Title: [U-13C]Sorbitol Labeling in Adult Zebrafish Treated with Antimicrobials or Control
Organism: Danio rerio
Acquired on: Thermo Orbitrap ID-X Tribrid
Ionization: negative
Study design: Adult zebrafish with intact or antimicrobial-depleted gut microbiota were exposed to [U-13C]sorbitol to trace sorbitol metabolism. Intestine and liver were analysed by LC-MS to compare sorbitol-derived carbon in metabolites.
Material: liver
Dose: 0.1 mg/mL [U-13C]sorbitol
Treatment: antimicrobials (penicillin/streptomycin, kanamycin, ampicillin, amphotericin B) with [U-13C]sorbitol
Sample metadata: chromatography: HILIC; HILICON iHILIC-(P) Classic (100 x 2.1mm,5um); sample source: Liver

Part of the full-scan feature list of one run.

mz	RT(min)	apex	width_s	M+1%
514.285	2.44	5.9e3	8	29
172.098	2.46	3.8e3	8	-
193.087	2.47	2.8e4	7	8
213.996	2.47	3.2e3	7	-
180.033	2.51	2.4e3	3	-
101.025	2.53	4.0e3	7	-
124.984	2.53	2.7e3	10	-
156.005	2.53	2.3e3	6	-
166.054	2.56	2.9e3	15	-
225.051	2.57	3.8e3	5	-
102.056	2.57	3.3e3	8	-
151.043	2.60	6.0e3	18	-
124.040	2.60	4.0e3	61	-
124.984	2.60	3.5e3	53	-
161.913	2.60	2.5e3	18	-
120.038	2.61	2.6e4	14	-
146.969	2.61	3.1e3	11	-
124.991	2.62	4.8e3	5	-
115.077	2.63	2.9e3	8	-
106.041	2.64	3.0e3	7	-
76.970	2.64	2.7e3	6	-
99.009	2.65	4.3e3	22	-
204.981	2.66	7.4e3	7	10
101.025	2.67	5.9e3	4	-
109.041	2.68	3.3e3	6	-
192.067	2.68	2.6e3	4	-
114.936	2.70	4.7e3	4	-
156.004	2.71	3.0e3	5	-
92.025	2.71	2.9e3	9	-
146.969	2.72	3.5e3	16	-
71.014	2.75	2.1e4	6	-
88.004	2.75	3.0e3	4	-
156.005	2.77	2.3e3	3	-
78.959	2.79	3.0e3	15	-
127.015	2.80	5.6e3	59	-
151.043	2.80	4.7e3	8	-
186.113	2.81	2.2e4	8	10
146.969	2.81	3.5e3	19	-
156.005	2.83	3.0e3	13	-
180.032	2.83	2.6e3	2	-
120.038	2.84	2.5e4	14	-
99.009	2.84	5.6e3	19	-
116.972	2.84	4.2e3	79	-
118.993	2.87	1.4e4	7	-
116.935	2.87	3.2e3	6	-
147.030	2.87	2.8e3	5	-
71.014	2.87	2.7e3	7	-
145.087	2.88	6.3e3	21	-
114.936	2.88	4.3e3	3	-
166.054	2.88	3.9e3	22	-
150.889	2.88	2.7e3	34	-
376.307	2.88	2.4e3	16	-
146.969	2.89	3.9e3	27	-
159.066	2.93	8.7e3	15	-
155.874	2.93	2.9e3	7	-
147.030	2.93	2.9e3	6	-
116.973	2.93	2.4e3	4	-
146.908	2.94	4.2e3	8	-
267.108	2.94	3.3e3	21	-
148.906	2.94	2.9e3	7	-
151.043	2.96	5.3e3	9	-
156.999	2.96	3.0e3	5	-
174.956	2.97	2.6e3	10	-
75.009	2.98	3.1e3	7	-
111.020	2.99	3.5e3	8	-
151.043	3.01	5.1e3	5	-
147.030	3.01	3.8e3	5	-
118.993	3.02	1.4e4	14	-
146.969	3.02	3.0e3	13	-
173.424	3.02	2.9e3	4	-
133.992	3.04	1.4e4	5	-
121.031	3.04	4.9e3	9	-
156.005	3.04	2.8e3	15	-
114.936	3.05	7.6e3	7	-
111.009	3.07	4.0e3	15	-
124.984	3.07	2.6e3	5	-
102.056	3.07	2.5e3	12	-
99.009	3.08	4.5e3	8	-
234.080	3.10	4.7e3	11	17
209.950	3.10	3.0e3	6	-
147.066	3.12	1.4e4	13	8
201.124	3.12	2.4e3	4	-
120.038	3.13	2.7e4	16	-
114.936	3.13	2.6e3	3	-
114.936	3.16	8.1e3	8	-
76.970	3.16	5.1e3	4	-
173.423	3.16	3.1e3	28	-
137.038	3.18	2.9e3	5	-
146.970	3.18	2.7e3	3	-
117.020	3.19	2.4e3	5	-
121.944	3.20	3.5e3	16	-
98.025	3.20	2.9e3	5	-
118.993	3.22	1.2e4	31	-
114.936	3.22	7.2e3	5	-
200.031	3.22	5.8e3	7	-
127.004	3.22	2.5e3	7	-
142.051	3.23	1.7e4	13	-
98.061	3.23	4.6e3	11	-
119.032	3.23	2.9e3	3	-
141.013	3.23	2.7e3	4	-
147.030	3.23	2.7e3	11	-
145.014	3.24	2.5e4	8	-
93.046	3.24	1.4e4	8	-
161.045	3.26	3.4e3	28	-
100.004	3.26	2.7e3	19	-
99.009	3.27	3.7e3	3	-
266.089	3.29	3.5e3	11	-
127.003	3.29	2.4e3	5	-
75.009	3.30	3.7e3	11	-
326.111	3.31	2.5e4	9	12
302.066	3.31	4.3e3	9	-
166.054	3.31	3.7e3	31	-
150.889	3.31	2.7e3	31	-
329.085	3.32	7.4e3	10	15
88.004	3.32	3.2e3	7	-
111.020	3.32	2.4e3	5	-
114.936	3.33	7.4e3	5	-
151.043	3.33	6.9e3	34	-
197.043	3.34	5.0e3	8	-
124.984	3.34	2.6e3	8	-
101.061	3.37	9.2e3	49	-
156.998	3.37	4.8e3	50	-
156.005	3.37	3.3e3	24	-
195.087	3.37	2.6e3	11	-
151.061	3.38	1.2e4	9	-
88.041	3.38	3.8e3	4	-
176.983	3.38	2.8e3	5	-
112.052	3.40	3.2e4	27	-
120.039	3.41	1.5e4	4	-
99.009	3.42	5.5e3	27	-
87.045	3.42	5.1e3	22	-
209.950	3.43	2.9e3	7	-
109.041	3.43	2.6e3	11	-
141.020	3.45	8.6e3	45	-
82.041	3.45	2.8e3	5	-
99.008	3.45	2.4e3	8	-
294.084	3.46	1.1e4	9	13
143.035	3.46	6.0e3	4	-
103.041	3.47	6.4e3	14	-
114.019	3.47	3.0e3	6	-
147.030	3.48	3.1e3	41	-
97.029	3.48	2.4e3	8	-
110.976	3.49	2.5e4	6	-
146.969	3.49	4.1e3	22	-
122.025	3.50	2.9e3	4	-
143.035	3.51	4.9e3	3	-
185.043	3.51	2.7e3	8	-
114.936	3.52	8.2e3	6	-
121.031	3.53	3.8e3	6	-
82.041	3.53	3.0e3	4	-
119.032	3.53	2.8e3	5	-
99.021	3.56	2.6e3	7	-
166.054	3.58	4.3e3	25	-
121.031	3.60	3.1e3	10	-
144.012	3.64	9.6e3	11	-
136.892	3.65	7.8e3	15	-
172.098	3.65	6.5e3	6	-
134.895	3.66	4.0e4	15	-
306.058	3.67	1.6e4	11	9
243.062	3.67	1.3e4	10	11
98.025	3.67	5.1e3	37	-
100.023	3.68	6.7e3	10	-
185.009	3.68	3.5e3	8	-
114.019	3.68	3.1e3	27	-
279.039	3.69	4.6e3	8	17
135.895	3.69	3.1e3	15	-
303.083	3.70	4.5e3	10	-
156.005	3.71	3.0e3	10	-
99.009	3.73	5.4e3	13	-
100.023	3.73	3.0e3	5	-
131.071	3.75	7.4e3	11	-
122.024	3.75	3.6e3	21	-
114.936	3.76	7.8e3	4	-
155.005	3.76	2.5e3	18	-
121.031	3.77	4.0e3	15	17
113.000	3.77	2.7e3	2	-
146.969	3.79	4.1e3	18	-
109.041	3.79	2.4e3	7	-
126.031	3.81	3.0e3	52	-
150.889	3.81	2.9e3	21	-
116.973	3.82	2.4e3	5	-
233.031	3.84	3.0e3	4	-
204.924	3.84	2.6e3	19	-
114.936	3.85	6.5e3	3	-
183.992	3.85	2.9e3	27	-
243.984	3.85	2.5e3	6	-
173.082	3.86	1.7e4	4	-
151.043	3.86	5.7e3	19	-
99.009	3.86	2.9e3	3	-
88.004	3.87	3.5e3	6	-
115.077	3.87	2.8e3	3	-
114.936	3.88	7.7e3	5	-
135.034	3.90	3.6e3	8	-
141.020	3.91	1.0e4	19	-
146.969	3.91	5.1e3	11	-
92.025	3.91	4.8e3	13	-
166.054	3.91	2.7e3	5	-
173.082	3.92	2.1e4	7	7
357.101	3.92	8.5e3	9	22
143.035	3.92	6.5e3	54	-
124.041	3.92	2.4e3	9	-
99.009	3.93	5.8e3	15	-
131.035	3.93	5.1e3	28	-
112.989	3.93	3.4e3	3	-
113.024	3.93	3.4e3	5	-
110.036	3.93	2.6e3	10	-
157.123	3.94	3.5e4	60	-
135.066	3.94	2.9e3	9	-
158.939	3.94	2.6e3	16	-
191.108	3.94	2.5e3	3	-
121.031	3.95	4.1e3	16	15
166.054	3.95	3.6e3	12	-
73.030	3.95	2.8e3	8	-
114.936	3.97	6.1e3	2	-
253.093	3.97	4.6e3	10	-
171.114	3.97	2.7e3	13	-
78.959	3.97	2.6e3	7	-
87.003	3.98	4.8e3	47	-
102.056	3.99	3.8e3	10	-
156.005	3.99	2.6e3	22	-
82.041	4.00	6.4e3	73	-
117.020	4.01	2.9e3	7	-
228.993	4.02	7.6e3	34	9
119.947	4.03	1.3e4	102	-
151.043	4.03	6.8e3	13	16
114.936	4.04	7.4e3	8	-
99.009	4.04	7.1e3	10	-
98.025	4.04	2.9e3	3	-
71.014	4.05	6.7e3	10	-
102.028	4.07	4.4e3	10	-
116.928	4.08	1.1e4	20	-
139.038	4.08	5.3e3	12	-
87.045	4.08	4.0e3	6	-
109.041	4.09	2.5e3	6	-
173.423	4.11	2.9e3	17	-
116.973	4.12	2.4e3	4	-
132.923	4.12	2.3e3	6	-
226.996	4.13	2.9e4	27	-
199.171	4.13	2.4e3	12	-
68.996	4.14	3.6e4	55	-
114.936	4.15	6.7e3	4	-
101.061	4.16	6.5e3	4	-
111.009	4.16	2.8e3	7	-
208.985	4.16	2.8e3	29	-
155.005	4.16	2.5e3	10	-
99.009	4.17	7.7e3	8	-
173.009	4.17	3.1e3	25	-
126.905	4.18	5.2e3	3	-
117.056	4.18	2.6e3	5	-
128.035	4.20	1.0e4	31	-
126.905	4.21	5.1e3	7	-
191.107	4.21	3.2e3	7	-
356.171	4.24	3.3e3	23	-
119.031	4.25	3.1e3	3	-
146.962	4.25	2.8e3	3	-
73.030	4.26	4.0e4	3	-
141.013	4.26	2.9e3	3	-
74.025	4.26	2.5e3	9	-
183.037	4.29	2.5e3	11	-
87.045	4.30	3.1e3	5	-
173.424	4.30	3.0e3	11	-
187.024	4.30	3.0e3	11	-
225.926	4.31	1.0e4	14	-
244.897	4.31	4.3e3	9	-
243.899	4.31	4.0e3	11	-
132.012	4.31	2.8e3	10	-
116.935	4.31	2.7e3	9	-
162.982	4.32	3.9e4	6	-
231.943	4.32	1.9e4	15	-
114.936	4.32	8.0e3	18	-
273.076	4.32	6.3e3	11	-
147.963	4.32	2.4e3	10	-
161.913	4.33	1.6e4	10	-
162.940	4.33	8.3e3	14	-
82.041	4.33	4.3e3	4	-
177.908	4.33	2.7e3	13	-
129.056	4.34	4.9e3	4	-
147.030	4.34	3.3e3	18	-
88.041	4.34	3.0e3	4	-
143.991	4.35	1.4e4	15	-
146.969	4.35	8.4e3	18	10
99.009	4.35	5.0e3	10	-
113.000	4.35	5.0e3	5	-
146.971	4.35	2.6e3	15	-
316.921	4.37	6.9e3	15	-
146.969	4.37	5.6e3	16	15
236.005	4.42	2.6e4	27	-
146.968	4.42	6.5e3	17	-
217.119	4.42	2.4e3	11	-
147.066	4.43	7.4e3	16	-
156.005	4.43	2.8e3	11	-
111.021	4.44	2.3e3	6	-
151.043	4.46	5.7e3	37	-
114.056	4.46	3.0e3	5	-
173.424	4.47	3.0e3	7	-
114.936	4.48	7.7e3	3	-
253.031	4.48	3.9e3	15	-
166.054	4.48	3.0e3	12	-
227.202	4.48	2.5e3	3	-
176.093	4.50	2.7e4	4	-
156.998	4.50	4.7e3	45	-
141.020	4.51	9.6e3	16	-
130.051	4.51	3.4e3	13	-
185.043	4.51	3.4e3	10	-
147.030	4.52	4.0e3	6	-
127.001	4.53	3.2e3	22	-
173.424	4.53	3.0e3	3	-
166.018	4.54	1.3e4	8	5
103.041	4.55	8.7e3	11	-
119.947	4.55	5.3e3	10	-
281.099	4.57	6.4e3	11	-
106.041	4.58	3.3e3	12	-
99.009	4.59	1.0e4	10	-
99.006	4.59	2.9e3	18	-
166.054	4.59	2.8e3	11	-
94.981	4.60	4.0e4	20	-
214.022	4.60	1.7e4	7	-
179.067	4.62	5.6e3	15	-
119.032	4.62	3.1e3	4	-
141.013	4.62	2.7e3	4	-
143.021	4.62	2.7e3	22	-
147.030	4.63	5.1e3	6	-
116.972	4.63	2.6e3	15	-
115.040	4.64	4.7e3	5	-
172.958	4.64	3.4e3	13	-
218.103	4.65	2.5e4	10	6
78.959	4.65	2.4e3	13	-
102.056	4.66	2.3e4	8	-
152.048	4.66	6.4e3	5	-
142.998	4.66	3.6e3	3	-
85.030	4.66	2.4e3	2	-
99.009	4.68	1.0e4	5	-
114.936	4.69	8.5e3	13	-
174.958	4.69	3.1e3	13	-
135.030	4.69	2.6e3	10	-
143.035	4.70	3.6e4	8	5
129.019	4.70	1.2e4	14	-
173.009	4.70	3.8e3	15	-
208.985	4.70	3.6e3	13	-
226.012	4.70	3.0e3	16	-
190.035	4.70	2.6e3	13	-
162.077	4.70	2.4e3	9	-
226.997	4.71	4.2e4	24	6
152.048	4.71	6.2e3	4	-
111.009	4.71	6.2e3	18	-
154.045	4.71	2.5e3	9	-
99.045	4.72	4.2e3	13	-
117.056	4.73	4.1e3	11	-
71.014	4.73	2.9e3	4	-
75.009	4.73	2.6e3	8	-
165.019	4.74	1.7e4	11	7
99.009	4.74	1.2e4	10	-
98.025	4.74	2.7e3	4	-
109.041	4.74	2.6e3	4	-
114.937	4.75	4.4e3	3	-
121.030	4.75	4.0e3	3	-
113.000	4.75	3.4e3	7	-
82.041	4.75	2.9e3	13	-
142.998	4.76	3.0e3	10	-
71.014	4.76	2.7e3	22	-
177.097	4.77	6.7e3	3	-
116.072	4.77	3.6e3	6	-
206.103	4.77	3.3e3	9	-
176.098	4.77	3.1e3	10	-
151.028	4.78	4.3e3	4	-
142.021	4.78	3.6e3	7	-
116.929	4.78	3.1e3	7	-
112.052	4.79	7.6e3	4	-
111.009	4.79	2.7e3	10	-
88.004	4.79	2.6e3	15	-
281.051	4.81	4.2e3	8	-
303.050	4.81	2.8e3	10	-
384.153	4.81	2.5e3	9	-
201.040	4.81	2.5e3	8	-
228.993	4.82	9.1e3	28	-
121.030	4.82	3.7e3	4	-
165.021	4.83	4.1e3	14	-
157.125	4.84	8.0e3	7	-
174.002	4.84	2.9e3	14	-
268.070	4.84	2.5e3	8	-
201.038	4.85	5.2e3	11	-
179.056	4.85	4.3e3	8	-
357.106	4.85	3.1e3	8	-
151.043	4.85	3.1e3	10	-
99.021	4.85	2.3e3	8	-
171.029	4.86	5.7e3	10	-
129.019	4.86	4.5e3	7	-
330.069	4.86	3.5e3	7	-
267.084	4.86	2.4e3	8	-
171.027	4.87	1.2e4	17	-
135.031	4.87	2.5e3	5	-
187.042	4.88	1.5e4	11	-
158.119	4.88	6.4e3	4	-
101.025	4.88	3.1e3	13	-
186.047	4.89	2.9e3	7	-
89.028	4.90	8.1e3	7	-
120.039	4.90	6.5e3	7	-
243.012	4.90	3.2e3	4	-
145.015	4.91	4.1e3	4	-
186.045	4.91	3.0e3	11	-
